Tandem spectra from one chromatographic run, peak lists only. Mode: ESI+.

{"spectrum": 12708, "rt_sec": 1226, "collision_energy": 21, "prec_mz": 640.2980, "masses": [102.1276,103.1312,181.9830,509.4062,624.7749,319.1271], "heights": [100,25,17,16,16,14]}

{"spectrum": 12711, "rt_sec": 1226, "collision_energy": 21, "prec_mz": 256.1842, "masses": [256.1841,194.0093,125.1074], "heights": [100,4,1]}

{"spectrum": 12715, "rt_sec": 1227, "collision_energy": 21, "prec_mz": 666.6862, "masses": [102.1277,666.6891,565.5645,141.8213,173.1505,381.3026,282.0951,159.9514,129.1149,592.8469,145.9536,200.2198,195.1256,275.1601], "heights": [100,23,16,6,6,6,6,6,6,5,5,5,5,5]}

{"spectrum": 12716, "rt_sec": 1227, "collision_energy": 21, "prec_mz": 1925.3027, "masses": [253.3100,1077.6754,217.0097,526.9938,351.5443,179.1575], "heights": [100,92,90,89,86,86]}

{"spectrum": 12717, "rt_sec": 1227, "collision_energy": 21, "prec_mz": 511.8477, "masses": [89.0597,327.2026,406.7899,211.1966,133.0860,393.1297,351.0302,312.9305], "heights": [100,90,81,66,65,63,59,59]}

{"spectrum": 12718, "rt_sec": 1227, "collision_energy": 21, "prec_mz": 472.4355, "masses": [102.1278,431.1741,371.4508,388.0545,234.2202,329.2181,308.9418,256.9044], "heights": [100,48,47,45,45,44,41,38]}

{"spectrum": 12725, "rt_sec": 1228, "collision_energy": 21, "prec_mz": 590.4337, "masses": [102.1276,590.4330,487.7829,290.8517,75.0275,293.9662], "heights": [100,30,16,15,14,13]}

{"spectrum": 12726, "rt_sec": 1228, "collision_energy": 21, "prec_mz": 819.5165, "masses": [156.1748,158.8087,609.7382,423.3743,142.8922,379.7641,101.1010], "heights": [100,60,60,57,48,46,42]}

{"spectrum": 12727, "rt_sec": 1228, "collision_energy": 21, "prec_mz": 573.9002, "masses": [390.7817,156.1160,476.7139,210.2201], "heights": [100,92,91,86]}

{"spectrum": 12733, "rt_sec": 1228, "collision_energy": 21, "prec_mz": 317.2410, "masses": [102.1277,299.1624,183.9447,132.0679], "heights": [100,10,8,7]}

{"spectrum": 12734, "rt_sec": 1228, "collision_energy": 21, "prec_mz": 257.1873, "masses": [257.1875,195.0124,196.0056,85.9313,194.0099,173.0296,254.0897,233.1845,196.8644], "heights": [100,3,2,1,1,1,1,1,1]}

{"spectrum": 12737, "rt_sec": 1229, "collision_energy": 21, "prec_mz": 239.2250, "masses": [102.1277,69.9763,82.8926,188.0827,86.9942], "heights": [100,8,7,7,7]}

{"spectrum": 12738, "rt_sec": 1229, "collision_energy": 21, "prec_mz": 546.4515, "masses": [156.1382,473.6703,474.2884,155.0454,411.7807,115.0814,531.1293,301.8549], "heights": [100,41,36,35,34,31,31,31]}

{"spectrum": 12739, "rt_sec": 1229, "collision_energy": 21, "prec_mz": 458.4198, "masses": [88.1122,173.0177,192.2380,240.7484,76.8909,127.1711], "heights": [100,65,61,58,55,54]}

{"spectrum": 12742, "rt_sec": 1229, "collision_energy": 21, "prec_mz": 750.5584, "masses": [88.1120,750.5582], "heights": [100,56]}

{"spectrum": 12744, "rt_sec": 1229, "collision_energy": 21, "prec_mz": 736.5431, "masses": [736.5425,607.3915,663.4558,551.3253,495.2663,333.7869,284.3044,81.1000,551.2748,199.0312], "heights": [100,11,10,7,5,3,3,3,3,3]}

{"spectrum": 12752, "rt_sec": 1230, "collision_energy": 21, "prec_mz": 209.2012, "masses": [209.2010,149.0233,167.0338], "heights": [100,4,1]}

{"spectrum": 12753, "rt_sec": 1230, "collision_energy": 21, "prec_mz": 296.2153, "masses": [296.2154,207.1855,125.1072,90.9767], "heights": [100,46,20,2]}

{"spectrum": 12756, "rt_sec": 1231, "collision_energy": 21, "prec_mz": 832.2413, "masses": [832.2382,355.0698,299.0619,415.0347,221.0853,281.0517,139.0715,583.5186,164.1660,170.1536,173.0277], "heights": [100,55,13,10,9,8,6,6,5,5,5]}

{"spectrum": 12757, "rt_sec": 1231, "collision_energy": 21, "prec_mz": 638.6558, "masses": [102.1277,538.5400,76.9823,277.3065,439.7231,103.1311,155.9780,99.9260,275.9646], "heights": [100,17,16,14,13,13,12,12,12]}

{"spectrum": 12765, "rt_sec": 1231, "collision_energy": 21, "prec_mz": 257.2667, "masses": [257.2669,195.0126,194.0089,196.0052,131.1748,173.0282,126.1106,109.1012,108.0555,212.8917], "heights": [100,2,1,1,1,1,1,1,1,1]}

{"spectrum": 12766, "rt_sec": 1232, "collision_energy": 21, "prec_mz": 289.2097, "masses": [88.1121,183.2289,134.7547,76.5250,81.2740,82.2083,90.7226,91.2148,139.3798,176.2564,177.3061,100.2508], "heights": [100,12,11,10,10,10,9,9,9,9,9,9]}

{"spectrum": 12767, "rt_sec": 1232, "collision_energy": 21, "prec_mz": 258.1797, "masses": [258.1787,196.0052,202.0897,70.0099,65.0153,159.0748,102.0443], "heights": [100,7,5,4,3,3,3]}

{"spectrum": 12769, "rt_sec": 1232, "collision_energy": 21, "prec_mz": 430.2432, "masses": [158.9641,430.2422,60.0808,64.9774,98.1120], "heights": [100,66,17,14,5]}

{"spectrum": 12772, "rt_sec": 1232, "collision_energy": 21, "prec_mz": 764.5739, "masses": [102.1277,764.5742], "heights": [100,38]}

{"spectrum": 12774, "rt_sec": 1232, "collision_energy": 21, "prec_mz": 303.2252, "masses": [102.1277,88.1121,83.8816], "heights": [100,12,9]}

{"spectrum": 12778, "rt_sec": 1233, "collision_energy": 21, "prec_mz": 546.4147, "masses": [156.1382,163.8894,89.8649,226.8188,111.0952], "heights": [100,41,30,28,27]}

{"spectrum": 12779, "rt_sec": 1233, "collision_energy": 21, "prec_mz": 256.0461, "masses": [256.0461,194.0093,125.1072], "heights": [100,67,8]}

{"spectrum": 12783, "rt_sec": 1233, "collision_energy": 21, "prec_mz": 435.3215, "masses": [435.3257,63.0014,283.3511,170.9541,95.0649,425.0243,149.8645,412.9557,269.1522,69.0719,193.8111], "heights": [100,43,36,35,35,32,31,31,31,28,25]}

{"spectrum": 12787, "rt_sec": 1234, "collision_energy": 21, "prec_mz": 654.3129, "masses": [88.1120,202.0899,158.9638,437.1929,439.2516,111.8633], "heights": [100,31,23,20,20,17]}

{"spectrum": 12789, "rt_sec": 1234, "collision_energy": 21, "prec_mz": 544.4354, "masses": [227.0838,158.9645,188.8604,100.9101,178.2184,499.1475,235.9953,75.0594,227.7988,94.9941,63.0629], "heights": [100,65,56,56,54,52,52,51,50,48,47]}

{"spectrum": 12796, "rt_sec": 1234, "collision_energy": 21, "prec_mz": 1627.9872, "masses": [1454.4469,263.4386,398.9675,187.1722,189.2086,278.8710], "heights": [100,95,91,86,81,81]}

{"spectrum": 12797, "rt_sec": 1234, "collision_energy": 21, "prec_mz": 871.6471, "masses": [209.2012,125.9668,104.2914,473.8835], "heights": [100,10,9,9]}

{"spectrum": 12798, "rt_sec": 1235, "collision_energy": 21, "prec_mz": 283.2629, "masses": [283.2630,241.1115,89.0596,50.0708], "heights": [100,15,11,8]}

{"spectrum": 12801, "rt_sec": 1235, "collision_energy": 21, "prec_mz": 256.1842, "masses": [256.1841,194.0093,125.1072,88.0755,102.0914], "heights": [100,4,1,1,1]}

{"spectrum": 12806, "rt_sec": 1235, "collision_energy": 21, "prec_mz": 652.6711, "masses": [88.1122,158.9646,251.0329,298.2379,205.7887,433.4523,363.9268,81.0938,109.8884,319.0688], "heights": [100,25,17,17,16,15,14,14,14,14]}

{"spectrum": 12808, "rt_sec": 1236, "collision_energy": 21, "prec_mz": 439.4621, "masses": [361.1144,322.6716,297.1467,212.7908], "heights": [100,97,96,89]}

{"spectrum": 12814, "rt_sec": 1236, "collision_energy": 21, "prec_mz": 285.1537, "masses": [285.1536,243.1070,159.0131,201.0597,241.0913,116.9663,80.9481,105.0074,112.8665], "heights": [100,92,63,49,32,30,8,8,8]}

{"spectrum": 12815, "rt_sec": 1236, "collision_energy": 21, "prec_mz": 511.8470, "masses": [89.0598,133.0863,174.9499,469.8003,307.7268,113.0112,113.0058], "heights": [100,89,88,83,76,71,65]}

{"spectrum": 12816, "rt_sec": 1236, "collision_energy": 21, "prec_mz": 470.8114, "masses": [363.7900,202.0897,305.6834,122.0347,402.8029,109.1149], "heights": [100,83,69,64,60,57]}

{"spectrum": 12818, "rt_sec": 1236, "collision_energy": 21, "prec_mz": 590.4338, "masses": [102.1277,590.4323,336.8544,275.7078,76.0732,401.7524], "heights": [100,38,22,20,20,17]}

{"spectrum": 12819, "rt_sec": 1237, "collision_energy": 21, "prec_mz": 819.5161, "masses": [156.1749,138.1366,122.9198,593.5469,312.2359,125.8840], "heights": [100,75,63,59,58,58]}

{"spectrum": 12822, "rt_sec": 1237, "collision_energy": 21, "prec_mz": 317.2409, "masses": [102.1277,214.0069,226.1703], "heights": [100,8,8]}

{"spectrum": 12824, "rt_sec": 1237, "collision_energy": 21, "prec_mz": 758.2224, "masses": [758.2212,299.0614,359.0290,429.0883,415.0355,355.0685,281.0511,503.1074,149.0449,341.0184,239.0951,221.0840,428.7860,295.1037], "heights": [100,23,17,14,12,12,11,10,8,8,5,5,3,3]}

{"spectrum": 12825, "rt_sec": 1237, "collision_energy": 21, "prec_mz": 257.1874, "masses": [257.1876,195.0129,196.0050], "heights": [100,3,2]}

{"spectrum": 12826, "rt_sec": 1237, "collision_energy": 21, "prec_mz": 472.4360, "masses": [102.1279,313.9830,133.0225,143.9695,463.6830,233.8164], "heights": [100,31,28,28,27,27]}

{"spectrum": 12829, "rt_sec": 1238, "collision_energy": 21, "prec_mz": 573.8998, "masses": [203.0851,89.0600,343.1712,429.4125], "heights": [100,24,22,20]}

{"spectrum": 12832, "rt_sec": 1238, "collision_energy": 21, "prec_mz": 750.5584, "masses": [88.1120,750.5576], "heights": [100,64]}

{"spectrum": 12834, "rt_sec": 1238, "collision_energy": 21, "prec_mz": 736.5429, "masses": [736.5424,663.4528,551.3254,607.3915,297.8507,211.7926,571.3982,203.8401,79.0795,99.1279], "heights": [100,12,11,9,3,3,3,3,3,2]}

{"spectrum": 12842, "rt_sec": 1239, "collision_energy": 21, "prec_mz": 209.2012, "masses": [209.2010,149.0233,167.0336], "heights": [100,4,1]}

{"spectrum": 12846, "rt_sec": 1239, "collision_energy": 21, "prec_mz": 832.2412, "masses": [832.2391,355.0699,281.0516,299.0620,221.0850,415.0361,239.0955,149.0446,170.1913,341.0185,826.0840,768.4554,419.0005,682.7594], "heights": [100,55,14,13,12,10,9,8,7,7,6,6,6,6]}

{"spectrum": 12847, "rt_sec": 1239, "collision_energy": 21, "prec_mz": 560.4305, "masses": [170.1543,121.0442,518.4491,321.3586,366.7373,396.0211,457.3484,367.9491], "heights": [100,59,56,53,53,49,47,45]}

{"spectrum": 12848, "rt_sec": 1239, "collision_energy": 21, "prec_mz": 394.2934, "masses": [209.1170,149.0238,207.2047,249.0130,282.0553], "heights": [100,73,62,55,51]}

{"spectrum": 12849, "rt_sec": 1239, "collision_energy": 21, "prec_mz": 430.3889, "masses": [158.9640,203.0850,60.0808,64.9775,208.9529,58.0742,326.8235,341.7317,193.0566,234.2639,360.3731,99.9855,121.1430,60.9697], "heights": [100,33,23,13,8,7,7,6,6,6,6,6,6,6]}

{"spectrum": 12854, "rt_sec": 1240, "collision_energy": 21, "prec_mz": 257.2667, "masses": [257.2670,203.0852,195.0129,130.9818,166.9240,57.9959,94.9844,230.1156,84.0606,125.0709,96.0335], "heights": [100,4,1,1,1,1,1,1,1,1,1]}

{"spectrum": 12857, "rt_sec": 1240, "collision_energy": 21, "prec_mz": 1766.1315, "masses": [1084.7396,1016.3702,156.7288,469.8715,452.8247,230.6861,161.7404,160.1676], "heights": [100,95,91,90,88,87,82,76]}

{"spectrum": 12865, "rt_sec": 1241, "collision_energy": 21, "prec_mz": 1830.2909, "masses": [707.3146,613.1534,472.4877,506.6207,280.5224], "heights": [100,96,87,79,77]}

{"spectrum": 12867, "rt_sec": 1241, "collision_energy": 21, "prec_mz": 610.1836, "masses": [610.1835,355.0696,239.0951,537.5358,221.0842,285.0096,415.0387,295.1076,529.2601,396.0205,74.0457,567.6559,74.0669,116.9296], "heights": [100,69,17,12,12,11,11,10,10,10,9,9,9,8]}

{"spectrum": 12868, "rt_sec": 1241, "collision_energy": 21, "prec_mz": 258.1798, "masses": [258.1790,196.0045,112.8955,78.8747,198.1843], "heights": [100,10,3,3,3]}

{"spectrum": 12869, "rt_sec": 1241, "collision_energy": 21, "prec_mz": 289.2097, "masses": [88.1121,73.0917,251.9761,187.0786,168.8781,60.0388,208.8002,221.2475,153.0538,209.1121,119.0027], "heights": [100,11,11,10,10,10,9,9,9,9,9]}

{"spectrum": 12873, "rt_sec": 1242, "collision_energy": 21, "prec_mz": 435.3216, "masses": [435.3251,98.9845,219.8633,55.0303,175.9702,63.9229,137.8309], "heights": [100,23,20,18,18,18,18]}

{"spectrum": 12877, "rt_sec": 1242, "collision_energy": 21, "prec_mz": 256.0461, "masses": [256.0459,194.0092,125.1073], "heights": [100,57,9]}

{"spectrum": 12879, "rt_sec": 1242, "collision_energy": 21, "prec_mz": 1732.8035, "masses": [254.6701,632.8729,763.9616,635.6881,814.4148,201.1604,337.8579], "heights": [100,97,93,90,84,83,79]}

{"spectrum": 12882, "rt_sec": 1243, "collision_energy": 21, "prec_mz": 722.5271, "masses": [722.5263,663.4534,607.3900,551.3273,495.2637,455.8456,182.9418,480.4929,394.2206,255.7151,286.6838,318.8865,501.2880,87.0937], "heights": [100,31,26,20,12,3,3,3,2,2,2,2,2,2]}

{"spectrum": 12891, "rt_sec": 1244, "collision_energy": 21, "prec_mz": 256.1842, "masses": [256.1840,194.0092,157.0793,125.1071], "heights": [100,5,1,1]}

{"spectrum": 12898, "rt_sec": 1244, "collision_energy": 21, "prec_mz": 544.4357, "masses": [227.0843,176.0337,520.2737,321.7196,118.9276,147.9760,196.9393,419.0331], "heights": [100,78,73,68,62,60,59,58]}

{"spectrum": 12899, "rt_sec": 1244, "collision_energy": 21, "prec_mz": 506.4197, "masses": [116.1069,88.0942,384.3784,319.8288,340.1508,62.9717,359.2094,127.9784], "heights": [100,63,58,57,56,53,52,51]}

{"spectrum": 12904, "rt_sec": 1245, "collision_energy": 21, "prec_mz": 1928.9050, "masses": [1761.7301,528.5266,197.5542,1030.6904,246.9236,493.1094,980.9429], "heights": [100,72,69,64,61,60,59]}

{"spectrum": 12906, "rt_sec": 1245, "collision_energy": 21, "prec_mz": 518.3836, "masses": [128.1068,284.3747,83.7274,189.8996,70.5681,61.6670,70.3149,162.5762,166.3504,108.7828,104.7701,66.2447], "heights": [100,26,20,20,19,19,19,18,18,18,18,18]}

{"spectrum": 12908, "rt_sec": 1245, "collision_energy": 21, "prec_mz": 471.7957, "masses": [413.2672,102.1276,317.7028,138.1391,51.9175], "heights": [100,97,65,59,58]}

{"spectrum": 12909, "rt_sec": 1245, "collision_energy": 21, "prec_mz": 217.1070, "masses": [217.1060,173.0811,175.0059,155.0707,156.9957,56.8895], "heights": [100,28,14,14,10,8]}

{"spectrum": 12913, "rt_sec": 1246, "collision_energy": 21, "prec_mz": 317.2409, "masses": [102.1276,201.8019,66.0062], "heights": [100,9,8]}

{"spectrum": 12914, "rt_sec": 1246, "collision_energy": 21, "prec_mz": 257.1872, "masses": [257.1875,195.0123,194.0091,196.0055,243.9769,80.0173], "heights": [100,4,1,1,1,1]}

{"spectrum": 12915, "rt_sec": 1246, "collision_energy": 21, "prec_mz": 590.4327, "masses": [102.1276,590.4287,330.8461,242.0072,72.0634,484.8276,222.0555,79.0981,271.8091,136.9260,301.3706,91.0466,274.8015], "heights": [100,35,27,15,14,13,13,13,12,12,12,11,11]}

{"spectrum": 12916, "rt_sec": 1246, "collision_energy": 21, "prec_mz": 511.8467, "masses": [327.2022,382.1838,89.9386,89.0597,351.1597,62.0793,76.8917], "heights": [100,71,67,67,63,59,54]}

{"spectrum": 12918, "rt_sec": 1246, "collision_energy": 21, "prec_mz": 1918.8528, "masses": [834.4827,1625.9307,1835.1293,328.5606,1289.3418,768.2007,414.8169,312.0327,385.1933,569.3542], "heights": [100,90,89,88,85,84,81,78,76,76]}

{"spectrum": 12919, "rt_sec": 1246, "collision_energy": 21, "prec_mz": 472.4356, "masses": [102.1277,98.9248,86.9568,221.1443,439.5141], "heights": [100,35,35,33,30]}

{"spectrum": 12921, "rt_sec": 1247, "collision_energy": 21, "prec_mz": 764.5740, "masses": [102.1277,764.5738], "heights": [100,35]}

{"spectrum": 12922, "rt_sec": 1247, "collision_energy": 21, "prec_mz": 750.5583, "masses": [88.1120,750.5580], "heights": [100,61]}

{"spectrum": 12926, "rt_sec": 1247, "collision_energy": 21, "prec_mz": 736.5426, "masses": [736.5421,607.3903,663.4517,551.3254,211.0927,343.3897], "heights": [100,16,14,7,3,3]}

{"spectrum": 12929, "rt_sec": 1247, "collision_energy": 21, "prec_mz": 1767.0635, "masses": [582.4528,1728.4305,606.4796,1725.6379,732.7313,184.4292,175.5473,328.0262,630.2008,435.8614,266.1364,315.8566], "heights": [100,94,91,88,87,83,83,80,79,79,71,70]}

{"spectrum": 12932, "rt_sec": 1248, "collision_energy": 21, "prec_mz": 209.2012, "masses": [209.2011,149.0233], "heights": [100,4]}

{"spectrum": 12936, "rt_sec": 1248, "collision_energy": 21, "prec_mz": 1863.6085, "masses": [472.7899,194.7364], "heights": [100,86]}

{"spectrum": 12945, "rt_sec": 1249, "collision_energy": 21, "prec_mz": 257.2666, "masses": [257.2669,195.0124,196.0056,155.9308,244.9297,75.8872,147.0007,151.8619,86.9510,178.9789], "heights": [100,4,1,1,1,1,1,1,1,1]}

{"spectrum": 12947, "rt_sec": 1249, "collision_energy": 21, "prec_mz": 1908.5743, "masses": [1254.9412,658.7258,1409.9275,514.5812,1500.3246,182.5060,307.9370,1419.1282,327.7196,194.1225], "heights": [100,96,96,90,88,86,85,84,83,79]}

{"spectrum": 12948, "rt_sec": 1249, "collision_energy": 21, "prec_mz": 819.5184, "masses": [156.1748,140.0963,133.8723,364.7906], "heights": [100,74,71,71]}

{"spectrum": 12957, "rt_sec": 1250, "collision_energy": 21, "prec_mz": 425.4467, "masses": [365.7889,279.8980,72.9655,176.7856], "heights": [100,43,41,39]}

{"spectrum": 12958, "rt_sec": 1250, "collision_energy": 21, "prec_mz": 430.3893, "masses": [158.9641,60.0808,64.9774,430.3900,98.9843,400.9999,339.7307,228.8860,53.0804,152.1314], "heights": [100,13,9,8,7,6,5,5,5,5]}

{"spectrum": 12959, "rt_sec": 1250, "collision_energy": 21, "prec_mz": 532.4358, "masses": [142.1226,157.8297,143.8750,310.7129,358.6699,248.7226], "heights": [100,25,24,23,23,22]}

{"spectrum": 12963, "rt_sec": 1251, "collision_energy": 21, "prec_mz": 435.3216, "masses": [435.3248,64.9773,136.9438,157.0531,326.3167,287.2244,79.8808,55.0766], "heights": [100,28,28,26,25,24,20,20]}

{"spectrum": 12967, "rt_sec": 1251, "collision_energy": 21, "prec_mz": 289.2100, "masses": [88.1121,220.2277,172.8014], "heights": [100,10,8]}

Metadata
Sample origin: Homo sapiens; human cytomegalovirus
Acquired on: Thermo Orbitrap Exploris 240
Run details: method: positive mode, reversed phase C18; strain: primary human foreskin fibroblasts (HFF); treatment: HCMV infection with vehicle (water); material: cultured primary fibroblast cells; time: 72 hours post infection; chromatography: Reversed phase; Phenomenex Kinetex C18 (100 x 2.1mm,2.6um)
Project: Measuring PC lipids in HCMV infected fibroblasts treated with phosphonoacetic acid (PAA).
